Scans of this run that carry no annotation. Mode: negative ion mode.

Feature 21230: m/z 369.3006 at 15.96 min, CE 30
strong (>30%): 59.0138 62.8581 78.5488 87.3597 125.7865 126.6617 161.1660

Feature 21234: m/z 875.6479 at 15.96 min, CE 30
strong (>30%): 295.2634 296.2675 297.2702
medium (5-30%): 138.0788 253.1154 420.4428 540.4350 801.6133

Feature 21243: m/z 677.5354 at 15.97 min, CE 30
strong (>30%): 89.7366 102.3069 161.3029 163.0114 171.4456 172.7529 390.6368 455.9613 609.1667

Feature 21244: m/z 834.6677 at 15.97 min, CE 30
strong (>30%): 759.6282 760.6321
medium (5-30%): 168.0429 169.0462 269.2481 283.2642 305.2482 757.6189 758.6280
weak (<5%): 170.0485 306.2527 311.2923 333.2948 464.3130 752.5613 761.6283

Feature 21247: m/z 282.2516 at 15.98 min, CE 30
strong (>30%): 282.2520
medium (5-30%): 50.7182 81.2018 165.2099 169.6093 189.4225

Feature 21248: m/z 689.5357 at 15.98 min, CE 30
strong (>30%): 226.1718 241.2178 338.3297 629.5811

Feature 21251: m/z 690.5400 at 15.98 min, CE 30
strong (>30%): 241.2174
medium (5-30%): 229.7661 242.2211 474.7393

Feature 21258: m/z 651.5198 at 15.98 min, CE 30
strong (>30%): 227.7407 250.6641 366.4440

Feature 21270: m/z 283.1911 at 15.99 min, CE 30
strong (>30%): 83.0498 283.1946

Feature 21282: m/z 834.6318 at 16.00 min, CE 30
strong (>30%): 760.6324
medium (5-30%): 168.0429 269.2499 283.2638 305.2488 757.6249 758.6242 759.6282
weak (<5%): 169.0464 207.8471 761.6380

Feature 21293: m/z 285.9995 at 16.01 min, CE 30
strong (>30%): 59.0139
medium (5-30%): 63.9097

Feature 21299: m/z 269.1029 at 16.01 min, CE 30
strong (>30%): 78.9322

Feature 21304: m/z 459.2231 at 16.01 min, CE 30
strong (>30%): 59.0139 113.0607 459.2266
medium (5-30%): 115.0265 265.1913

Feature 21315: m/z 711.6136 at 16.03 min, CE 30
strong (>30%): 116.1435 154.1477 191.9344 329.3774 396.4189 424.9995

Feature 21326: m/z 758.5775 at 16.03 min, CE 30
strong (>30%): 168.0429
medium (5-30%): 169.0460 428.6588
weak (<5%): 281.2513 282.2513

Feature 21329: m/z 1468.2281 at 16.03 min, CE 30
strong (>30%): 653.5771 695.5858 757.6243
medium (5-30%): 168.0436 343.6618 696.5986 758.6240 878.5461 1055.1860 1313.9052

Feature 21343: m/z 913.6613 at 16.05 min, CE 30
strong (>30%): 141.0168 757.6237
weak (<5%): 153.6189 221.3779 758.6406

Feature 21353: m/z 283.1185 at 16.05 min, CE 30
strong (>30%): 59.0138

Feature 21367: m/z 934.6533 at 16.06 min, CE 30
strong (>30%): 281.2487
medium (5-30%): 101.8994 134.1338 148.9524 165.8493 287.3042 305.1421 327.2525 405.2768

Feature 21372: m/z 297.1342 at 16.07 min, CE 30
strong (>30%): 84.0516 262.0261

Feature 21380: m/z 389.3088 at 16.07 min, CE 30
strong (>30%): 59.0138
weak (<5%): 89.0247 209.1227 300.7046

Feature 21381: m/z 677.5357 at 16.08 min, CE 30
strong (>30%): 76.6180 81.3662 93.0628 98.9594 194.2545 300.2754

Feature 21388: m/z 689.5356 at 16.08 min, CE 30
strong (>30%): 241.2176 255.2346
medium (5-30%): 86.8852 227.2025 448.3276 456.4590

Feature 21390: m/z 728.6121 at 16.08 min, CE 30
strong (>30%): 267.2328 279.2328
medium (5-30%): 280.2369 281.2481 448.3195 466.3282
weak (<5%): 135.0959 147.0333 234.2673 250.0004 263.8237 269.7179 391.2417

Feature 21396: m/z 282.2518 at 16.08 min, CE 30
strong (>30%): 282.2517
medium (5-30%): 51.5829 53.0458 65.6272 72.3912 88.6632 132.8136 274.5630

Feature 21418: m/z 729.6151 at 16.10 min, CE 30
strong (>30%): 267.2340 281.2479
medium (5-30%): 233.8344 714.2327

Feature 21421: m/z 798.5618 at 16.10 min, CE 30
strong (>30%): 281.2484 716.5586
medium (5-30%): 267.2348 295.2640 452.3169
weak (<5%): 100.9640 182.2011 264.2555 268.2365 281.2088 282.2532 536.9095

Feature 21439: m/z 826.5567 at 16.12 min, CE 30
strong (>30%): 267.2337 295.2646 297.2814 744.5566
medium (5-30%): 308.0343

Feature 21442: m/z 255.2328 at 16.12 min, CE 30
strong (>30%): 255.2325
weak (<5%): 87.0086

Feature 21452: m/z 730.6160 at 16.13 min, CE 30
strong (>30%): 267.2340 281.2489
medium (5-30%): 183.8631

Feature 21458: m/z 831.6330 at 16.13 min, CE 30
strong (>30%): 281.2484 757.6215
medium (5-30%): 168.0428 282.2524 758.6235
weak (<5%): 291.0774 492.3464 493.3510 605.5742 757.8031 785.6371

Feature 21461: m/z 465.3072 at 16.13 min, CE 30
strong (>30%): 59.0138
medium (5-30%): 54.8356 58.6517 72.9471 75.5526 79.8140 244.6694 405.2910

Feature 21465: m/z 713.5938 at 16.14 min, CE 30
strong (>30%): 267.2328
medium (5-30%): 464.3145
weak (<5%): 140.0113 446.3043

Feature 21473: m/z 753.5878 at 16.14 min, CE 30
strong (>30%): 305.2485
medium (5-30%): 448.3202 466.3311
weak (<5%): 306.2512

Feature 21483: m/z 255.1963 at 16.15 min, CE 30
strong (>30%): 255.1976
medium (5-30%): 164.0852

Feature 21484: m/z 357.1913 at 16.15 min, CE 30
strong (>30%): 50.9625 59.0140 87.0091 143.0714 184.1642 357.1894
medium (5-30%): 128.0418

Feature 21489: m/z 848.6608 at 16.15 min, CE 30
strong (>30%): 168.0441 301.2186 774.6148 788.6416
medium (5-30%): 417.3154 489.0755 831.0453

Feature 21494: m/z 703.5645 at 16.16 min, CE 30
strong (>30%): 105.2462 154.6886

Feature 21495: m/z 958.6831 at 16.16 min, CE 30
strong (>30%): 173.0457
medium (5-30%): 165.0488 281.2478

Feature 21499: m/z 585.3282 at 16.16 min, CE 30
strong (>30%): 159.0845
medium (5-30%): 100.6633 101.4198 148.7943 160.0872
weak (<5%): 386.1977

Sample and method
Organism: Caenorhabditis elegans
MS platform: Thermo Orbitrap ID-X Tribrid
Genotype: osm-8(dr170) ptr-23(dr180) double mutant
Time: day 1 adult
Medium: NGM plates with OP50, 51 mM NaCl
Method: negative mode lipidomics, C18
Material: whole worms (day 1 adults)
Sample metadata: sample source: C.Elegans tissue
Data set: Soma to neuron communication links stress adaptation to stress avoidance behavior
